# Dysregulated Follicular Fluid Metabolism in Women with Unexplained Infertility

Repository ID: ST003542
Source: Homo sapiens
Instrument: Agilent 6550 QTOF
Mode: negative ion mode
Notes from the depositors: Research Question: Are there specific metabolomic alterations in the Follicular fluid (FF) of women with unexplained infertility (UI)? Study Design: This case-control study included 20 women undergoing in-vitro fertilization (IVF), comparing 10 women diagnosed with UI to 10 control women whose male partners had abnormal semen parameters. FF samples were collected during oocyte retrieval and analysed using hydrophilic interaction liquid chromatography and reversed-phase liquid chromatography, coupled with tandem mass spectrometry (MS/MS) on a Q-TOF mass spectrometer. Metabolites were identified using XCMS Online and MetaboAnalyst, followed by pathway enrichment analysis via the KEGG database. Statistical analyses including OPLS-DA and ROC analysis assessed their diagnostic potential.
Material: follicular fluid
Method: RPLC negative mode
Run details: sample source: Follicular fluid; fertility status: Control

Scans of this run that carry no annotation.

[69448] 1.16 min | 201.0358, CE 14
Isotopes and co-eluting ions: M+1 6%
peakList <- data.frame(mz = c(145.0581, 145.0374, 127.0440, 123.0429, 201.0340, 115.0184, 124.0468, 109.0372, 108.0064, 107.0356),
  intensity = c(1.000, 0.698, 0.625, 0.572, 0.397, 0.387, 0.287, 0.253, 0.235, 0.104))

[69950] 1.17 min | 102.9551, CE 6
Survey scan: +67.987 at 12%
peakList <- data.frame(mz = c(103.0380),
  intensity = c(1.000))

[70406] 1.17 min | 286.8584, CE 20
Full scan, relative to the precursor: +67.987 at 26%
peakList <- data.frame(mz = c(102.9538, 104.9532, 199.9790, 150.8865, 103.0347, 152.8634, 152.8851, 173.1022, 127.0287, 228.9882, 229.0777, 228.9418, 118.0475, 103.0212, 126.0281, 146.9802),
  intensity = c(1.000, 0.266, 0.192, 0.167, 0.157, 0.133, 0.113, 0.108, 0.096, 0.093, 0.089, 0.087, 0.078, 0.075, 0.067, 0.041))

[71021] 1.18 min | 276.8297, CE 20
peakList <- data.frame(mz = c(187.0390, 167.0203, 157.0290, 115.0186, 194.0066, 217.0492, 188.0472, 187.0251, 104.0344, 102.9567, 137.0357, 124.0114, 168.0272, 122.0725, 111.0166, 127.0466, 210.8367, 146.0657),
  intensity = c(1.000, 0.908, 0.792, 0.740, 0.505, 0.362, 0.348, 0.327, 0.307, 0.306, 0.298, 0.296, 0.292, 0.273, 0.268, 0.268, 0.246, 0.241))

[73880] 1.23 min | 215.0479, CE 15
peakList <- data.frame(mz = c(103.0374, 103.0189, 128.0417, 135.0458, 104.0378, 160.9982, 115.0182, 116.9884, 104.0167, 101.0104, 126.0203, 143.0230, 146.9676, 153.0143, 143.8461, 163.1271),
  intensity = c(1.000, 0.151, 0.142, 0.096, 0.090, 0.080, 0.071, 0.066, 0.063, 0.059, 0.057, 0.055, 0.055, 0.052, 0.046, 0.032))

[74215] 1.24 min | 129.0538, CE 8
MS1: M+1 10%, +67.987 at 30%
peakList <- data.frame(mz = c(129.0529, 101.5466),
  intensity = c(1.000, 0.047))

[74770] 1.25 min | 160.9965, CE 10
peakList <- data.frame(mz = c(103.0392, 103.0271, 104.0356, 116.9597, 118.0289, 129.8564, 104.0203, 122.0027, 103.1238),
  intensity = c(1.000, 0.497, 0.276, 0.150, 0.143, 0.074, 0.072, 0.058, 0.046))

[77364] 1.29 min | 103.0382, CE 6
peakList <- data.frame(mz = c(103.0317),
  intensity = c(1.000))

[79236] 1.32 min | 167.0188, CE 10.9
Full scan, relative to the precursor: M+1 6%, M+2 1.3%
peakList <- data.frame(mz = c(124.0082, 167.0216, 124.4266, 124.0400),
  intensity = c(1.000, 0.918, 0.074, 0.036))

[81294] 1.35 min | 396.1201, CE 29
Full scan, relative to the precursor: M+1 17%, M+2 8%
peakList <- data.frame(mz = c(192.0742, 224.1046, 114.0351, 167.0179, 132.0177, 149.0349, 188.0332, 133.0264, 269.0908, 165.0669, 187.0189, 166.0742, 106.0366, 234.8508, 237.0932, 235.0870, 205.0622, 152.9889),
  intensity = c(1.000, 0.561, 0.504, 0.381, 0.359, 0.293, 0.261, 0.242, 0.235, 0.235, 0.217, 0.215, 0.212, 0.206, 0.200, 0.195, 0.192, 0.189))

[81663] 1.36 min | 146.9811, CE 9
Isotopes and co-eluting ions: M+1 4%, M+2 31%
peakList <- data.frame(mz = c(105.0320, 131.0415),
  intensity = c(1.000, 0.975))

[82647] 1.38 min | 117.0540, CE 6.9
peakList <- data.frame(mz = c(101.0383, 101.0201),
  intensity = c(1.000, 0.398))

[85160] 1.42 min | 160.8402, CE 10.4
peakList <- data.frame(mz = c(160.8397, 103.0505, 147.0477, 147.0183, 135.0255, 142.9807),
  intensity = c(1.000, 0.521, 0.415, 0.250, 0.182, 0.120))

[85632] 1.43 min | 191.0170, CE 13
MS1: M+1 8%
peakList <- data.frame(mz = c(111.0065, 119.0448, 158.8331, 112.0090, 116.9944, 101.0174, 147.0003, 150.0495, 148.0470, 140.9849, 110.8882, 142.9640, 134.0359, 160.8611, 156.0257, 163.9629, 160.8403, 106.0493),
  intensity = c(1.000, 0.426, 0.318, 0.227, 0.219, 0.211, 0.208, 0.186, 0.179, 0.133, 0.129, 0.126, 0.124, 0.112, 0.104, 0.099, 0.097, 0.081))

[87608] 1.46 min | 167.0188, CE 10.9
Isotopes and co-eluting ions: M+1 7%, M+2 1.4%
peakList <- data.frame(mz = c(124.0122, 167.0177, 123.9257),
  intensity = c(1.000, 0.535, 0.244))

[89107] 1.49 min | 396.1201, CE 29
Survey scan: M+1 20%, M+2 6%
peakList <- data.frame(mz = c(192.0749, 114.0381, 223.9511, 207.0742, 189.0423, 144.8591, 121.0751, 207.0470, 292.7950, 131.0389, 192.0541, 145.0582, 137.0725, 154.9078, 166.9878, 126.0204, 145.0460, 167.0133),
  intensity = c(1.000, 0.890, 0.608, 0.475, 0.390, 0.373, 0.357, 0.313, 0.285, 0.280, 0.235, 0.222, 0.217, 0.215, 0.211, 0.188, 0.183, 0.178))

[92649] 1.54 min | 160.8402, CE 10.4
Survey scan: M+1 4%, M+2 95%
peakList <- data.frame(mz = c(160.8394, 103.0543, 144.8860, 118.0138, 147.0436, 147.0209, 100.9501, 118.0293, 105.0170, 117.8736, 125.8680, 133.9956),
  intensity = c(1.000, 0.275, 0.252, 0.232, 0.177, 0.119, 0.090, 0.087, 0.080, 0.079, 0.064, 0.056))

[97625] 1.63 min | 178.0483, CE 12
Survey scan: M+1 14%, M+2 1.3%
peakList <- data.frame(mz = c(122.0319, 143.8611, 134.0601, 138.9796, 142.8668, 118.9402, 134.0382, 122.0072, 150.8640, 165.0302, 151.9990, 164.0016, 119.9356, 164.0340, 178.0481, 135.0822),
  intensity = c(1.000, 0.792, 0.735, 0.693, 0.614, 0.609, 0.553, 0.513, 0.503, 0.405, 0.369, 0.317, 0.298, 0.248, 0.195, 0.126))

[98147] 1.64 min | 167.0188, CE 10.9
peakList <- data.frame(mz = c(124.0102, 167.0173, 134.8643, 123.9930, 127.0634, 125.0182, 101.9216, 126.9524, 148.8962, 100.0201, 124.0407),
  intensity = c(1.000, 0.839, 0.778, 0.525, 0.418, 0.247, 0.217, 0.181, 0.161, 0.131, 0.062))

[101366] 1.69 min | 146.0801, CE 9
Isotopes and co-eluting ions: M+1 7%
peakList <- data.frame(mz = c(102.0600, 103.0600, 103.0327, 126.9759),
  intensity = c(1.000, 0.985, 0.650, 0.603))

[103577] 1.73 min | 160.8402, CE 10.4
peakList <- data.frame(mz = c(160.8401, 135.0092, 103.0530),
  intensity = c(1.000, 0.322, 0.166))

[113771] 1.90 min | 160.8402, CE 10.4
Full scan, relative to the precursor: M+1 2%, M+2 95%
peakList <- data.frame(mz = c(118.0248),
  intensity = c(1.000))

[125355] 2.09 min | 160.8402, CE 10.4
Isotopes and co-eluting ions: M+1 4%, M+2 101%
peakList <- data.frame(mz = c(160.8366, 118.0102, 125.8875, 116.8965, 118.9231, 101.9706),
  intensity = c(1.000, 0.338, 0.228, 0.205, 0.131, 0.064))

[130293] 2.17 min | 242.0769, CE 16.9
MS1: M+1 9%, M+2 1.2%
peakList <- data.frame(mz = c(168.0413, 242.0766, 152.9958, 152.9669, 163.0724, 164.8415, 145.0408, 164.0303, 183.1014, 153.9972, 145.0581, 171.0013, 165.9313),
  intensity = c(1.000, 0.867, 0.338, 0.199, 0.147, 0.142, 0.129, 0.117, 0.104, 0.099, 0.046, 0.043, 0.033))

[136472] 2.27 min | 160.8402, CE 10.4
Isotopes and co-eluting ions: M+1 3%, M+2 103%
peakList <- data.frame(mz = c(160.8366, 105.0130, 118.0211, 117.0170),
  intensity = c(1.000, 0.264, 0.220, 0.191))

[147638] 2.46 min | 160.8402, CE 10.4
peakList <- data.frame(mz = c(160.8403, 118.0173, 118.8966, 143.8567),
  intensity = c(1.000, 0.415, 0.343, 0.268))

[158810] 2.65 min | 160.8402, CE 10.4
peakList <- data.frame(mz = c(160.8380, 116.9274, 125.8899, 158.8185, 127.8492, 119.0332),
  intensity = c(1.000, 0.144, 0.125, 0.070, 0.070, 0.016))

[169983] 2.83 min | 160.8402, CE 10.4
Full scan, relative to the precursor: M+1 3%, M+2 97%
peakList <- data.frame(mz = c(160.8398, 118.0176, 134.0198),
  intensity = c(1.000, 0.401, 0.110))

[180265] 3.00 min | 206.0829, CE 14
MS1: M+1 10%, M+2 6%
peakList <- data.frame(mz = c(206.0828, 127.8685, 125.8732, 106.9781, 190.9962, 172.8883, 163.8470, 154.9127, 141.0916, 170.8888, 125.8519, 172.9175, 122.0572, 136.9827, 162.8367, 154.8894, 190.8524, 125.9813),
  intensity = c(1.000, 0.116, 0.074, 0.067, 0.064, 0.062, 0.056, 0.055, 0.047, 0.041, 0.040, 0.036, 0.034, 0.030, 0.027, 0.022, 0.021, 0.019))

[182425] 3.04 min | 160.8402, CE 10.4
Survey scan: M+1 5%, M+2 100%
peakList <- data.frame(mz = c(160.8398, 114.9069, 124.8662, 116.9265),
  intensity = c(1.000, 0.299, 0.290, 0.044))

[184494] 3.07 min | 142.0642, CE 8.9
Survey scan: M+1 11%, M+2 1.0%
peakList <- data.frame(mz = c(142.0636, 116.0496, 140.0508, 117.0265),
  intensity = c(1.000, 0.183, 0.148, 0.075))

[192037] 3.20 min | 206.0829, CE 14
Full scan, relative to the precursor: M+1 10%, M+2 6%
peakList <- data.frame(mz = c(206.0837, 127.8690, 125.8722, 162.8355, 172.9150, 164.8338, 128.9930, 162.8146, 126.8769, 126.8582, 160.8125, 140.9767, 154.9066, 129.8683, 154.8904, 154.9934, 160.8394, 149.0008),
  intensity = c(1.000, 0.296, 0.215, 0.139, 0.085, 0.075, 0.074, 0.062, 0.046, 0.031, 0.029, 0.027, 0.026, 0.023, 0.020, 0.020, 0.019, 0.018))

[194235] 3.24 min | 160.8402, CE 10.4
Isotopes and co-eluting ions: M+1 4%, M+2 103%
peakList <- data.frame(mz = c(160.8409, 118.0287, 129.8653),
  intensity = c(1.000, 0.454, 0.121))

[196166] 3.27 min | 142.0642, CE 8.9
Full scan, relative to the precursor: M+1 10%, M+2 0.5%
peakList <- data.frame(mz = c(142.0643, 140.0481, 117.0433, 117.0528, 116.0485, 104.0700),
  intensity = c(1.000, 0.151, 0.144, 0.118, 0.055, 0.049))

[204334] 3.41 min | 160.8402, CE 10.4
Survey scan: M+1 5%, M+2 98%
peakList <- data.frame(mz = c(160.8388, 142.9265, 140.9849, 118.0359),
  intensity = c(1.000, 0.182, 0.079, 0.044))

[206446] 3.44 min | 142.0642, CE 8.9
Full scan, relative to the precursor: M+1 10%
peakList <- data.frame(mz = c(142.0636, 116.0494, 140.0352),
  intensity = c(1.000, 0.171, 0.069))

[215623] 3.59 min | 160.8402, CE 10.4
peakList <- data.frame(mz = c(118.0252),
  intensity = c(1.000))

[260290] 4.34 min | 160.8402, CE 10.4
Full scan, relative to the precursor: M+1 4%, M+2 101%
peakList <- data.frame(mz = c(160.8399, 118.0248, 125.8562),
  intensity = c(1.000, 0.081, 0.022))

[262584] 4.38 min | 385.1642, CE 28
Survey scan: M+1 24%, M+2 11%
peakList <- data.frame(mz = c(355.1555, 385.1640, 356.1624, 121.0054, 120.9895, 116.0699, 357.1490, 288.9870, 346.9040, 357.1284, 268.9846, 142.9758, 304.9876, 146.9803, 273.1111),
  intensity = c(1.000, 0.414, 0.190, 0.073, 0.064, 0.058, 0.048, 0.037, 0.037, 0.036, 0.034, 0.033, 0.032, 0.031, 0.030))

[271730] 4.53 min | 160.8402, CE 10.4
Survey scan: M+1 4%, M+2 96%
peakList <- data.frame(mz = c(160.8411, 129.8564, 125.8680, 118.0286, 116.9285),
  intensity = c(1.000, 0.217, 0.090, 0.027, 0.022))

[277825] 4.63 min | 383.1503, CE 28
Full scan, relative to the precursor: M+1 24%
peakList <- data.frame(mz = c(383.1494, 355.1518, 356.1600, 196.9814, 357.1355, 157.0808, 278.9876, 303.1551, 152.9927, 206.9767, 150.9912, 142.0064, 165.0848, 356.2198, 275.1680, 142.9723, 249.0197, 294.0632),
  intensity = c(1.000, 0.822, 0.346, 0.061, 0.060, 0.052, 0.050, 0.049, 0.046, 0.046, 0.041, 0.041, 0.040, 0.040, 0.038, 0.037, 0.037, 0.037))

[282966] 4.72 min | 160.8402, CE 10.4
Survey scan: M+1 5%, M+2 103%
peakList <- data.frame(mz = c(160.8406, 142.9924, 144.8604, 127.8721),
  intensity = c(1.000, 0.128, 0.054, 0.046))

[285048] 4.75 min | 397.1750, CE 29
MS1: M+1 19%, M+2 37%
peakList <- data.frame(mz = c(274.0160, 279.9483, 123.0228, 328.9824, 157.0877, 230.9614, 216.9766, 261.0017, 270.9905, 190.0355, 224.1039, 275.0211, 382.0935, 202.9933, 269.9845, 146.8627, 217.0127, 219.0562),
  intensity = c(1.000, 0.992, 0.776, 0.652, 0.615, 0.614, 0.575, 0.555, 0.555, 0.523, 0.505, 0.499, 0.490, 0.484, 0.470, 0.467, 0.461, 0.431))

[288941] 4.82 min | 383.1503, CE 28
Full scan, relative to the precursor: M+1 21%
peakList <- data.frame(mz = c(383.1509, 355.1488, 356.1250, 238.9906, 179.0158, 187.0717, 116.9877, 168.9913, 216.9885, 356.1600, 266.9557, 181.0294, 228.0925, 236.9921, 276.9846, 272.9660, 307.1327, 306.9740),
  intensity = c(1.000, 0.060, 0.034, 0.033, 0.031, 0.030, 0.028, 0.026, 0.021, 0.020, 0.020, 0.016, 0.015, 0.015, 0.011, 0.011, 0.009, 0.009))

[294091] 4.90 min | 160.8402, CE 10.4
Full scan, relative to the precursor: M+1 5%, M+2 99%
peakList <- data.frame(mz = c(160.8386, 125.8708, 118.0196, 118.0076, 118.1046, 118.0500),
  intensity = c(1.000, 0.334, 0.328, 0.130, 0.029, 0.020))

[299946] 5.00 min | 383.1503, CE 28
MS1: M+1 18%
peakList <- data.frame(mz = c(383.1507, 267.0321, 302.9619, 322.9845, 272.9824, 157.0856, 240.9917, 115.0300, 202.9636, 184.9625, 355.1443, 148.8613, 326.9559, 288.1671, 297.9752, 146.0916, 166.9818, 295.0019),
  intensity = c(1.000, 0.047, 0.040, 0.040, 0.038, 0.037, 0.034, 0.034, 0.032, 0.031, 0.030, 0.028, 0.020, 0.020, 0.018, 0.016, 0.015, 0.015))

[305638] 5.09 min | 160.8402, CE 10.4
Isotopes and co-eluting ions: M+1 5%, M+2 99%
peakList <- data.frame(mz = c(160.8423, 142.9905, 119.0032, 116.9266, 118.0208, 119.0332),
  intensity = c(1.000, 0.630, 0.616, 0.251, 0.117, 0.096))

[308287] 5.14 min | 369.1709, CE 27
peakList <- data.frame(mz = c(369.1673, 256.9998, 206.0265, 218.9939, 178.9836, 189.9596, 176.9960, 214.9160, 304.9699, 199.0146, 235.9962, 144.8522, 288.1225, 253.1800, 174.9027, 109.0519, 118.0653, 268.9691),
  intensity = c(1.000, 0.042, 0.037, 0.036, 0.033, 0.029, 0.028, 0.027, 0.026, 0.025, 0.023, 0.021, 0.021, 0.021, 0.021, 0.020, 0.020, 0.019))

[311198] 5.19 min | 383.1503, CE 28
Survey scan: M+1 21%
peakList <- data.frame(mz = c(383.1508, 108.9715, 255.0896, 180.9044, 162.8369, 204.0627, 137.9132, 323.2092, 216.9962, 115.0640, 177.0923, 355.1561, 306.9801, 142.9608, 300.9884, 364.9874, 156.0703, 220.9456),
  intensity = c(1.000, 0.071, 0.056, 0.055, 0.052, 0.042, 0.042, 0.039, 0.039, 0.037, 0.036, 0.034, 0.034, 0.034, 0.033, 0.032, 0.031, 0.030))

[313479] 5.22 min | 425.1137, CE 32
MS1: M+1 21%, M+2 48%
peakList <- data.frame(mz = c(367.1551, 368.1588, 369.1605, 370.1747),
  intensity = c(1.000, 0.229, 0.170, 0.036))

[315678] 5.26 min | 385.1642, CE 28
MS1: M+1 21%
peakList <- data.frame(mz = c(385.1637, 140.9839, 344.9756, 125.8629, 177.9370, 244.9846, 304.9851, 160.0743, 180.9913, 222.9584, 355.1558, 226.9787, 304.9459, 192.9907, 280.9743, 244.9372, 164.8290, 361.1261),
  intensity = c(1.000, 0.065, 0.054, 0.052, 0.052, 0.049, 0.048, 0.045, 0.041, 0.041, 0.040, 0.036, 0.032, 0.032, 0.031, 0.030, 0.029, 0.028))

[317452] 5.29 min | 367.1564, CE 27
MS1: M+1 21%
peakList <- data.frame(mz = c(367.1555, 332.1111, 202.9587, 173.8103, 121.0207, 100.9429, 197.0007),
  intensity = c(1.000, 0.016, 0.016, 0.013, 0.011, 0.010, 0.009))

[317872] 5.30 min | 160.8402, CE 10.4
peakList <- data.frame(mz = c(160.8396, 113.0840, 145.8932, 118.0286, 132.9975),
  intensity = c(1.000, 0.390, 0.180, 0.165, 0.040))

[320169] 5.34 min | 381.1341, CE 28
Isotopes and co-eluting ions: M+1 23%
peakList <- data.frame(mz = c(286.1545, 301.1781, 381.1313, 286.1043, 302.1772, 342.9785, 322.9741, 162.8373, 287.1460, 273.9964, 178.9818, 168.1340, 287.1158, 252.9537, 244.9648, 272.9990, 122.9529, 152.8765),
  intensity = c(1.000, 0.685, 0.635, 0.241, 0.135, 0.105, 0.100, 0.098, 0.097, 0.093, 0.091, 0.090, 0.090, 0.086, 0.075, 0.067, 0.065, 0.061))

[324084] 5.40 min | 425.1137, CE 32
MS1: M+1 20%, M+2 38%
peakList <- data.frame(mz = c(367.1541, 368.1567, 369.1618, 370.1533),
  intensity = c(1.000, 0.242, 0.107, 0.037))

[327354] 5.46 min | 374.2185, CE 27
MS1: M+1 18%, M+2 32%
peakList <- data.frame(mz = c(206.9825, 248.9937, 328.9771, 276.9868, 354.9789, 117.0586, 244.1268, 130.0396, 229.0099, 268.9790, 198.0336, 143.0640, 268.9385, 230.9588, 228.9884, 338.2466, 316.9831, 254.9892),
  intensity = c(1.000, 0.981, 0.934, 0.929, 0.925, 0.916, 0.855, 0.852, 0.738, 0.636, 0.633, 0.615, 0.613, 0.595, 0.574, 0.557, 0.541, 0.525))

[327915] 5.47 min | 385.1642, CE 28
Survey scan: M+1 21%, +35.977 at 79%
peakList <- data.frame(mz = c(385.1672, 232.9799, 344.9609, 316.9685, 327.9542, 266.9747, 301.1718, 108.9893, 204.9513, 347.2021, 151.0181, 318.9741, 128.9741, 281.9854, 279.9601, 142.9886, 216.9801, 209.0030),
  intensity = c(1.000, 0.062, 0.053, 0.053, 0.050, 0.048, 0.047, 0.044, 0.043, 0.043, 0.042, 0.041, 0.039, 0.039, 0.038, 0.038, 0.038, 0.037))

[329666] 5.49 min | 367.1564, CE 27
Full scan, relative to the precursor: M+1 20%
peakList <- data.frame(mz = c(367.1558, 352.1245, 309.0150, 159.9439, 146.0083, 289.1115),
  intensity = c(1.000, 0.019, 0.016, 0.016, 0.015, 0.008))

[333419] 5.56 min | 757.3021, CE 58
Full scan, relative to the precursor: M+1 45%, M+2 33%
peakList <- data.frame(mz = c(367.1542, 368.1551, 369.1652, 369.1234, 368.1062),
  intensity = c(1.000, 0.233, 0.161, 0.111, 0.064))

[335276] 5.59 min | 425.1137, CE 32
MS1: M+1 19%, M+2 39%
peakList <- data.frame(mz = c(367.1552, 368.1547, 369.1673, 370.1622),
  intensity = c(1.000, 0.198, 0.156, 0.034))

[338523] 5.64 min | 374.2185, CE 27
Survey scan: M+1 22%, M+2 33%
peakList <- data.frame(mz = c(198.0362, 268.9305, 263.0110, 280.9804, 285.9704, 191.1066, 256.9752, 192.9845, 116.9779, 355.0182, 278.9818, 266.9928, 356.9694, 260.9286, 270.1830, 354.9656, 327.0270, 125.0584),
  intensity = c(1.000, 0.910, 0.708, 0.690, 0.689, 0.670, 0.646, 0.563, 0.526, 0.517, 0.509, 0.501, 0.487, 0.486, 0.475, 0.474, 0.455, 0.439))

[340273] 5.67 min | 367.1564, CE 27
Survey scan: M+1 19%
peakList <- data.frame(mz = c(367.1556, 158.0041, 247.0129, 191.0306, 296.0521, 156.0143, 198.7984),
  intensity = c(1.000, 0.020, 0.020, 0.015, 0.014, 0.008, 0.006))

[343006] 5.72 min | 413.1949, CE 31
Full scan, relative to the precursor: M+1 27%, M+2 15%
peakList <- data.frame(mz = c(413.1957, 228.9894, 396.9015, 233.0061, 392.9800, 201.9927, 244.9377, 237.0082, 277.9537, 216.9852, 278.9865, 116.9948, 112.9622, 205.0087, 356.9986, 352.9853, 204.9940, 286.9906),
  intensity = c(1.000, 0.070, 0.060, 0.060, 0.060, 0.060, 0.055, 0.053, 0.050, 0.049, 0.049, 0.048, 0.042, 0.042, 0.040, 0.040, 0.039, 0.038))

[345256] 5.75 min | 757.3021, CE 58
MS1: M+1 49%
peakList <- data.frame(mz = c(367.1539, 369.1681, 368.1598, 370.1778),
  intensity = c(1.000, 0.400, 0.224, 0.045))

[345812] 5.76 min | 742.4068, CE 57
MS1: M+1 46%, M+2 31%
peakList <- data.frame(mz = c(367.1544, 369.1687, 368.1582, 370.1715, 368.0986),
  intensity = c(1.000, 0.651, 0.258, 0.091, 0.040))

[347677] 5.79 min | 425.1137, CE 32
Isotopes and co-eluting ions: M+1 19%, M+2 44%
peakList <- data.frame(mz = c(367.1552, 369.1696, 368.1565, 370.1748, 369.1225, 368.1046),
  intensity = c(1.000, 0.323, 0.213, 0.064, 0.053, 0.032))

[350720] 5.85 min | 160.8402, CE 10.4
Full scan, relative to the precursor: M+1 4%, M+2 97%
peakList <- data.frame(mz = c(160.8411, 118.0254, 143.0062),
  intensity = c(1.000, 0.315, 0.147))

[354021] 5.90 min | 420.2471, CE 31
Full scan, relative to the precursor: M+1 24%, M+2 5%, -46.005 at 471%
peakList <- data.frame(mz = c(374.2408, 375.2436, 290.1855, 375.1855, 374.2864, 316.1544, 376.2490, 340.9839, 185.0013, 213.0165, 149.0053),
  intensity = c(1.000, 0.321, 0.065, 0.054, 0.042, 0.042, 0.037, 0.035, 0.034, 0.034, 0.032))

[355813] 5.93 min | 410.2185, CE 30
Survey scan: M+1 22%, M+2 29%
peakList <- data.frame(mz = c(296.9907, 374.2410, 375.2223, 351.1322, 227.0127, 182.9554, 221.0028, 256.9727, 230.9948, 264.9883, 261.0022, 374.2125, 374.1849, 138.0238, 265.0051, 312.9633),
  intensity = c(1.000, 0.844, 0.753, 0.638, 0.540, 0.528, 0.410, 0.407, 0.369, 0.331, 0.292, 0.253, 0.228, 0.183, 0.092, 0.091))

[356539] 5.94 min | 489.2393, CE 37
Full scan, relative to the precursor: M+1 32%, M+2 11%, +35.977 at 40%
peakList <- data.frame(mz = c(143.0442, 177.0315, 144.0436, 133.0358, 369.1691, 371.1673, 367.1424, 120.0108, 172.8727, 141.0646, 332.9791, 256.9727, 312.9885, 178.0361, 113.0251, 367.1633, 413.1452, 179.0163),
  intensity = c(1.000, 0.617, 0.094, 0.082, 0.079, 0.060, 0.058, 0.058, 0.057, 0.050, 0.049, 0.040, 0.040, 0.039, 0.035, 0.034, 0.034, 0.033))

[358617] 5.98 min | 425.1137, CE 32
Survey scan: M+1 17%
peakList <- data.frame(mz = c(367.1553, 369.1710, 368.1579, 370.1741, 370.1388, 116.9949),
  intensity = c(1.000, 0.890, 0.274, 0.218, 0.052, 0.038))

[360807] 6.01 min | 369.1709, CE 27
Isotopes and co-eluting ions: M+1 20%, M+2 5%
peakList <- data.frame(mz = c(369.1715, 326.1713),
  intensity = c(1.000, 0.012))

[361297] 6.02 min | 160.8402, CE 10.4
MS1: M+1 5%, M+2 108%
peakList <- data.frame(mz = c(160.8415, 116.9257, 120.0154, 118.0248),
  intensity = c(1.000, 0.383, 0.147, 0.076))

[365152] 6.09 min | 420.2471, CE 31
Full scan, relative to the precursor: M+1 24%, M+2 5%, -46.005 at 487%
peakList <- data.frame(mz = c(374.2420, 375.2447, 376.2485, 375.2066, 278.9867, 260.9902),
  intensity = c(1.000, 0.276, 0.094, 0.039, 0.033, 0.033))
